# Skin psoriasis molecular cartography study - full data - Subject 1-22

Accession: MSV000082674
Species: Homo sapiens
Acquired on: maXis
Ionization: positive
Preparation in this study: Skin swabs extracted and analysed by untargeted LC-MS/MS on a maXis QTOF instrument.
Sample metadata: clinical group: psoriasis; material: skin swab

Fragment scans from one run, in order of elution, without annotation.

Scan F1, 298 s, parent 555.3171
mz,intensity
109.066,18
133.087,22
141.088,19
189.127,20
207.118,20
219.137,22
276.157,18
325.205,24
343.241,20
351.152,19
367.224,19
368.215,20
381.236,32
404.213,20
428.305,28
497.276,18
512.180,19
522.270,19
539.313,22
553.307,24
553.334,36
555.312,100

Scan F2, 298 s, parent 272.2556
mz,intensity
93.067,3
95.087,5
97.077,3
107.082,4
177.155,3
224.236,12
237.111,3
237.184,14
254.247,100
255.252,14
272.253,29

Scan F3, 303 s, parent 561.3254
mz,intensity
172.103,18
189.116,21
213.110,43
227.128,89
232.128,22
245.140,26
355.215,87
356.214,23
369.222,34
373.219,56
374.224,29
385.223,20
387.240,62
391.235,18
397.215,37
398.218,18
401.223,100
525.303,77
543.320,94
544.317,38
559.352,18
561.333,80

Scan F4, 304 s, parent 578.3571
mz,intensity
113.075,40
121.105,40
137.067,38
139.076,36
163.035,40
177.050,44
227.166,42
235.081,37
245.140,73
263.134,36
295.083,37
309.159,36
330.256,39
337.200,42
352.185,44
355.209,69
373.220,78
415.247,43
481.341,36
525.307,37
543.328,85
561.332,100

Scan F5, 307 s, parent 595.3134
mz,intensity
101.065,10
105.073,12
109.100,10
119.094,10
165.124,12
172.134,9
205.117,11
209.079,16
341.131,11
368.215,10
372.201,11
409.158,19
409.206,16
416.266,11
435.190,13
465.218,12
467.124,11
488.106,12
544.296,11
593.271,11
593.320,14
595.314,100

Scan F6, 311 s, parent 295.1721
mz,intensity
95.083,25
165.052,23
177.084,9
198.061,18
211.070,33
213.095,20
221.098,30
223.121,11
224.080,25
225.093,100
237.742,6
239.094,32
259.202,35
277.220,44
279.228,33
282.973,33
289.333,12
293.125,36
293.211,29

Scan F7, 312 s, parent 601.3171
mz,intensity
126.099,33
139.073,27
149.089,33
155.107,29
181.083,27
183.099,45
189.113,63
190.104,33
201.081,30
227.128,39
237.109,31
283.949,26
351.227,31
397.222,52
413.223,100
414.223,28
415.234,34
425.201,37
499.244,30
583.313,73
584.323,31
599.308,31

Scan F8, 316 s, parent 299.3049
mz,intensity
177.118,6
185.159,13
211.080,11
213.181,8
241.105,7
256.985,8
265.132,10
268.202,11
268.264,75
269.268,24
279.078,9
281.269,6
283.288,6
299.302,100

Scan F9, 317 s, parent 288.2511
mz,intensity
106.086,100
163.003,14
186.011,15
197.186,13
227.198,26
228.206,13
239.251,12
239.271,19
248.142,10
268.263,46
269.268,85
270.266,25
273.153,20
288.249,70

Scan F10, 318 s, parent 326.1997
mz,intensity
93.063,5
96.051,14
101.024,17
167.085,17
170.007,11
179.117,17
190.059,13
200.195,9
209.097,8
231.174,9
239.180,9
247.200,10
265.220,10
268.265,100
279.121,7
279.192,7
291.208,14
309.211,8
311.185,10
319.155,7
324.142,17
324.324,5

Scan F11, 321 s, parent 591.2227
mz,intensity
137.061,50
151.071,30
175.077,24
185.096,15
189.089,38
201.084,16
203.109,39
205.047,28
219.087,13
228.135,16
247.060,100
248.066,18
249.084,12
265.067,17
271.152,14
327.162,49
328.159,16
350.204,12
367.222,12
556.373,13
577.046,13
591.218,20

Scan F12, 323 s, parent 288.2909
mz,intensity
193.080,57
226.259,37
240.264,28
245.115,42
250.033,26
269.111,36
270.280,100
271.080,41
271.164,20
271.272,10

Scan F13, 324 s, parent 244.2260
mz,intensity
183.176,6
200.917,1
211.128,3
217.086,2
226.217,3
227.199,13
228.200,6
244.225,100

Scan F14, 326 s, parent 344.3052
mz,intensity
97.102,4
99.077,5
189.124,4
224.076,3
225.224,5
243.252,4
276.267,8
277.172,4
278.288,20
279.287,4
288.264,5
290.290,13
291.264,4
306.280,11
307.289,6
308.296,100
309.297,31
310.300,6
326.307,35
327.313,12
341.131,3
342.255,3

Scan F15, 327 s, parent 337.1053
mz,intensity
97.097,20
123.112,27
139.146,19
142.093,27
145.063,10
157.096,22
212.204,14
215.073,40
237.961,19
243.127,27
243.179,16
263.164,18
285.190,26
287.082,15
293.248,21
295.143,23
304.091,9
321.200,26
327.194,22
335.124,25
335.225,100

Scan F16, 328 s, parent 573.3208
mz,intensity
99.044,27
125.096,35
165.089,21
189.115,21
197.132,22
227.129,100
269.219,22
270.116,21
300.282,26
326.212,21
331.183,28
367.218,22
369.227,24
385.220,78
399.228,43
401.207,24
538.305,20
555.323,53
555.359,46
557.339,21
571.333,26
573.323,46

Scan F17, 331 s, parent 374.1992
mz,intensity
111.083,12
119.047,24
123.041,9
183.102,8
204.050,4
219.095,12
221.122,11
224.055,10
237.111,16
238.109,17
255.232,100
256.236,26
256.843,4
257.230,7
281.186,7
287.176,7
299.207,7
319.143,6
327.082,7
331.106,6
357.245,4
358.178,7

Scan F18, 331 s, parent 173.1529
mz,intensity
85.100,13
103.074,24
117.093,10
131.104,8
150.018,7
156.122,11
161.073,4
167.952,9
173.150,100

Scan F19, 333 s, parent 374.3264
mz,intensity
99.082,11
109.067,21
119.049,25
120.058,15
153.088,15
195.136,13
237.121,20
247.125,10
248.945,14
255.233,97
257.243,12
263.080,14
314.137,14
337.239,12
338.182,10
339.146,10
340.256,28
345.252,13
349.174,12
354.326,12
367.123,9
374.330,100

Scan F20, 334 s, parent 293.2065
mz,intensity
88.050,17
139.111,12
145.099,15
149.103,12
151.102,14
172.115,15
214.116,16
217.125,17
225.088,21
230.029,14
251.161,16
252.157,16
265.127,16
275.199,30
293.209,100

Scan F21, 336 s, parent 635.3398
mz,intensity
127.110,7
165.126,7
175.105,7
183.123,7
199.140,7
201.083,7
227.142,6
245.064,7
249.107,13
250.120,6
263.149,5
290.126,7
317.203,5
404.478,6
409.211,12
447.232,5
475.237,6
491.273,10
545.272,5
633.365,8
633.490,7
635.336,100

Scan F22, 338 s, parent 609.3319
mz,intensity
123.118,4
127.075,4
173.122,4
183.102,4
184.074,4
211.096,5
239.122,5
321.203,7
351.184,4
383.251,4
395.191,5
404.211,4
418.263,4
421.220,11
435.183,4
437.214,5
473.293,4
593.362,5
606.360,4
607.335,11
607.405,10
609.327,100

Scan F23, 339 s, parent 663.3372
mz,intensity
195.101,5
199.146,5
223.130,10
227.131,12
241.141,6
249.108,29
279.140,6
295.228,6
311.242,6
335.198,6
371.230,6
397.220,5
409.262,5
415.226,6
421.171,6
423.241,6
437.242,10
475.240,9
485.295,6
489.248,6
661.387,23
663.333,100

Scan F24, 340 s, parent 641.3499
mz,intensity
156.067,11
157.106,11
171.100,17
182.118,10
189.114,22
227.130,100
228.128,25
245.129,11
279.190,13
283.210,10
292.168,16
327.146,12
327.208,12
397.217,41
415.233,18
432.247,11
436.225,11
453.247,61
455.242,10
623.349,34
624.341,25
639.334,10

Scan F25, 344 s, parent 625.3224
mz,intensity
209.116,5
227.124,6
235.074,5
248.912,5
252.913,6
255.947,5
269.930,5
285.946,6
288.937,6
312.979,5
332.947,6
385.209,5
437.210,8
508.253,5
540.007,6
540.998,7
622.026,100
622.308,8
622.407,6
623.032,50
623.365,6
625.326,48

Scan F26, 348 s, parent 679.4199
mz,intensity
107.093,4
139.115,4
153.129,4
165.048,4
170.099,4
189.115,5
195.104,6
227.203,6
256.094,5
297.189,4
336.179,5
361.197,5
410.216,5
477.288,6
491.317,16
492.233,5
495.252,4
661.358,6
663.472,4
677.359,6
677.415,9
679.415,100

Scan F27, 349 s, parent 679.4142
mz,intensity
142.044,3
227.125,5
231.127,4
275.158,3
429.268,4
436.359,3
454.226,4
465.293,3
471.167,3
475.237,3
477.289,5
487.336,3
491.313,24
492.307,5
507.272,3
539.320,4
563.309,4
645.410,3
676.448,4
677.374,8
677.418,6
679.418,100

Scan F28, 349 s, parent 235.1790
mz,intensity
124.117,100
216.181,74
217.056,72
217.194,72

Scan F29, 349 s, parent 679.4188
mz,intensity
178.102,4
184.066,4
194.125,4
195.170,4
223.091,4
227.170,3
229.163,4
233.138,3
273.020,3
293.168,4
438.246,3
473.307,4
477.296,5
491.308,11
492.316,11
524.302,3
534.303,3
606.404,3
643.430,4
662.404,3
677.366,12
679.421,100

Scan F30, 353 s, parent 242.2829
mz,intensity
95.085,5
141.098,11
200.205,16
207.175,11
223.170,20
242.280,100

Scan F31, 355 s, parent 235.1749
mz,intensity
179.112,33
235.178,100

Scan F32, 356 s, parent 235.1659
mz,intensity
137.119,33
155.072,53
179.107,100
210.952,34
211.947,36
212.018,41
217.116,29
221.993,8

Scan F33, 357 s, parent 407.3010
mz,intensity
93.071,9
95.093,6
133.087,5
159.098,6
165.065,5
191.072,6
207.142,5
217.192,5
225.135,4
227.200,100
228.197,11
231.134,6
265.110,5
275.049,4
301.231,16
303.217,4
307.106,4
311.228,6
319.206,4
334.244,5
345.261,7
347.147,4

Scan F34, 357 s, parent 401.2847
mz,intensity
173.135,7
176.078,7
219.212,7
227.195,10
235.103,9
296.296,30
297.292,9
315.144,10
320.288,14
340.173,5
343.084,17
395.191,11
399.182,13
399.211,16
399.271,24
399.321,12
401.290,100

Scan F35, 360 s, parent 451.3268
mz,intensity
121.104,14
133.091,11
182.111,11
215.185,9
221.146,8
224.165,9
227.202,100
235.142,11
261.148,8
265.181,9
309.220,8
321.202,10
331.268,10
332.917,17
335.143,10
369.204,9
391.306,8
414.308,12
415.263,8
429.200,12
431.297,7
433.277,8

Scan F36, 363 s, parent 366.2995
mz,intensity
106.086,100
107.087,18
117.088,23
151.076,22
165.090,17
195.125,23
203.060,26
209.150,20
213.172,17
228.213,17
239.129,18
243.208,19
245.112,24
265.114,20
276.196,17
277.216,18
327.187,22
345.207,72
348.301,20
349.291,51
351.254,17
364.254,17

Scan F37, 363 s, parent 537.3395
mz,intensity
123.118,8
133.097,9
164.114,10
167.068,13
169.084,9
171.063,10
181.115,9
182.093,9
200.103,10
206.136,9
209.153,8
211.140,13
252.040,9
311.209,9
317.215,8
323.177,11
337.230,8
406.079,8
499.316,9
535.324,26
535.372,9
537.336,100

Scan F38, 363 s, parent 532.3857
mz,intensity
93.075,36
124.051,32
137.096,85
149.094,23
150.101,25
175.140,28
183.099,31
201.082,29
201.127,31
233.113,30
237.141,24
254.170,32
259.217,24
277.219,100
293.089,31
357.229,23
392.199,25
403.236,42
404.246,25
515.360,75
516.374,30
532.386,70

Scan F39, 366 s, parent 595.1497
mz,intensity
89.057,19
93.068,32
193.059,29
203.127,27
227.131,19
247.101,18
263.222,20
265.115,29
280.187,19
293.216,19
295.165,19
310.208,19
317.234,19
387.261,26
389.226,27
435.329,26
467.255,20
533.241,18
577.136,100
578.144,93
580.138,18
593.335,45

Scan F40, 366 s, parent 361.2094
mz,intensity
89.058,25
105.032,16
122.108,21
130.093,17
147.050,15
163.072,86
164.080,15
183.059,11
217.119,15
235.271,6
249.084,61
270.248,17
273.096,17
275.160,17
283.046,13
301.207,11
317.204,13
326.217,17
359.262,13
361.212,100

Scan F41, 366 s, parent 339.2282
mz,intensity
95.082,31
142.934,21
167.109,27
167.149,23
227.100,100
259.169,14
279.123,22
319.263,19
323.260,25
326.763,10
337.210,22
339.232,21

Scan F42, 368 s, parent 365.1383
mz,intensity
110.079,12
131.084,50
139.047,71
147.117,37
167.064,42
185.125,63
199.039,54
227.186,16
228.948,12
243.098,70
255.005,55
263.243,48
305.187,14
337.041,39
340.210,33
347.090,45
347.212,35
363.264,100

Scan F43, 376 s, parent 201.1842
mz,intensity
85.102,5
89.062,7
90.065,9
117.091,9
118.095,9
160.135,7
201.183,100

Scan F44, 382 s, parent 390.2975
mz,intensity
111.079,11
165.088,10
187.056,6
223.055,10
227.039,9
262.170,8
283.023,6
293.161,6
311.159,4
372.259,11
388.243,6
388.291,9
390.296,100

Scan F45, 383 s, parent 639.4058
mz,intensity
95.087,4
99.046,4
125.058,4
137.130,4
144.112,4
154.123,5
167.113,4
171.113,5
180.083,5
199.090,5
205.163,5
253.123,4
265.172,5
266.222,4
291.187,5
375.201,5
393.215,4
449.254,5
453.333,6
637.343,5
637.396,9
639.410,100

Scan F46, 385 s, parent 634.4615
mz,intensity
89.056,15
123.084,11
133.089,17
162.984,14
167.106,13
177.111,42
211.109,11
213.164,11
222.127,12
227.123,12
247.198,23
291.231,16
419.217,13
423.346,14
431.218,13
444.281,13
478.325,13
597.448,12
617.423,19
618.424,20
631.364,13
634.452,100

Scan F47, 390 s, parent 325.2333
mz,intensity
111.114,7
143.070,6
144.063,9
147.113,6
167.035,5
185.080,9
203.111,10
214.010,6
222.016,5
233.176,7
247.096,9
247.241,4
259.206,5
261.265,6
265.199,6
265.251,12
273.185,5
296.247,5
323.141,8
323.189,6
323.248,14
325.231,100

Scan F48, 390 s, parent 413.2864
mz,intensity
99.043,5
133.086,5
137.130,5
145.097,7
199.130,6
214.104,5
232.042,5
255.232,6
259.069,6
259.127,5
271.156,4
283.080,6
287.142,5
306.278,5
312.289,4
313.246,5
333.196,6
373.126,4
397.261,5
411.209,4
411.365,9
413.287,100

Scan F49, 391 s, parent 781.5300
mz,intensity
109.063,2
178.111,2
277.175,2
287.058,2
297.950,2
299.049,2
335.034,2
369.196,2
387.216,2
409.193,2
413.295,2
482.291,2
521.375,2
681.422,2
693.980,2
736.033,2
761.532,2
766.556,2
778.467,3
778.564,3
779.457,2
781.529,100

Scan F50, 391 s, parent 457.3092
mz,intensity
129.090,7
133.087,8
155.088,8
177.105,6
187.143,5
211.144,6
215.177,7
251.138,7
267.004,4
305.174,8
315.180,10
334.207,8
371.223,6
387.215,5
391.201,5
395.253,5
398.304,4
421.301,5
436.337,4
439.294,8
454.348,4
457.314,100

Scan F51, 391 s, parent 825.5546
mz,intensity
85.100,4
175.133,4
183.104,4
227.124,3
241.158,3
309.213,3
330.161,5
337.208,4
359.207,4
367.263,4
368.210,4
383.205,3
393.268,4
491.329,5
525.303,3
682.440,5
791.454,4
821.592,4
822.608,5
823.461,4
823.594,4
825.554,100

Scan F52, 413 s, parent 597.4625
mz,intensity
89.060,17
133.085,31
177.110,23
219.129,17
243.139,17
255.169,19
255.231,75
265.159,28
268.193,17
271.264,36
283.169,18
309.197,19
309.220,17
315.288,30
317.219,18
368.240,20
371.220,17
415.253,62
417.312,19
581.423,18
595.418,21
597.464,100

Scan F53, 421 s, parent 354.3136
mz,intensity
96.017,10
99.061,18
111.062,14
112.084,17
125.133,16
131.087,15
151.145,13
153.082,12
167.139,16
182.184,14
279.215,11
293.266,16
295.295,8
312.280,9
313.302,16
321.271,11
331.304,100
332.301,22
339.219,15
349.165,14
351.132,7
351.309,14

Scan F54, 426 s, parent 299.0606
mz,intensity
123.041,6
137.132,5
189.131,5
198.012,7
227.043,8
229.003,8
238.970,5
250.979,5
256.267,5
257.264,6
265.019,13
266.993,10
267.995,7
271.243,5
281.065,15
282.053,7
283.036,9
284.028,17
285.029,16
286.008,7
287.024,5
299.063,100

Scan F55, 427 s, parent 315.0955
mz,intensity
225.043,15
226.040,5
248.986,4
257.246,4
265.016,6
266.997,10
268.002,9
281.049,6
283.030,27
284.032,6
285.028,8
299.061,92
300.063,51
301.061,33
302.061,5
313.274,100

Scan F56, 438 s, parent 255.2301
mz,intensity
101.102,23
111.120,32
113.135,47
125.127,20
139.146,27
153.127,20
179.180,18
195.094,6
211.016,20
214.195,26
219.209,42
220.220,24
237.211,100

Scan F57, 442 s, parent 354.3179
mz,intensity
89.043,5
95.021,6
95.082,4
107.047,4
113.096,5
117.070,4
120.046,4
127.093,4
131.014,4
131.086,4
140.151,4
173.128,4
249.154,4
261.219,4
313.294,30
319.297,7
331.302,100
332.301,24
333.298,8
335.290,8
349.314,9
354.318,59

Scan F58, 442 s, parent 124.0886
mz,intensity
123.092,26
124.035,13
124.087,100
124.436,1

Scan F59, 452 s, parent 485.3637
mz,intensity
95.087,26
100.045,12
111.083,13
134.102,13
161.135,13
173.136,14
191.181,16
203.176,15
207.135,12
213.119,19
217.199,22
231.127,14
247.161,12
313.273,23
407.326,14
425.340,100
426.345,40
439.121,14
467.331,15
469.354,24
483.375,13
485.369,67

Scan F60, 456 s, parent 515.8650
mz,intensity
89.062,100
97.068,46
132.099,26
133.084,82
134.087,29
177.112,88
183.101,42
188.096,30
213.000,27
221.138,63
254.142,49
269.286,35
283.172,45
298.167,45
371.223,27
395.222,34
481.272,37
485.839,26
501.340,26
507.351,54
507.853,29
515.861,54

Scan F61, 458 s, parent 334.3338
mz,intensity
107.071,68
127.157,14
132.004,8
178.983,20
225.146,14
239.239,7
252.146,4
271.169,15
317.302,100
318.303,26
319.320,5
332.303,7

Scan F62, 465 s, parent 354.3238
mz,intensity
95.088,5
97.054,7
107.053,5
111.063,10
114.078,5
117.004,6
117.077,9
129.069,5
131.086,9
147.085,7
173.134,5
231.208,5
241.196,7
289.261,5
311.282,7
313.294,18
314.297,5
316.299,6
331.303,100
332.306,29
337.311,6
349.314,8

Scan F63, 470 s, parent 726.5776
mz,intensity
89.063,10
130.107,8
133.096,8
186.117,11
193.073,8
195.011,11
211.054,7
221.140,9
227.130,14
277.113,7
284.185,8
313.303,8
375.211,14
394.361,9
411.261,10
425.383,9
605.386,8
709.561,11
710.559,11
722.508,10
724.460,11
726.583,100
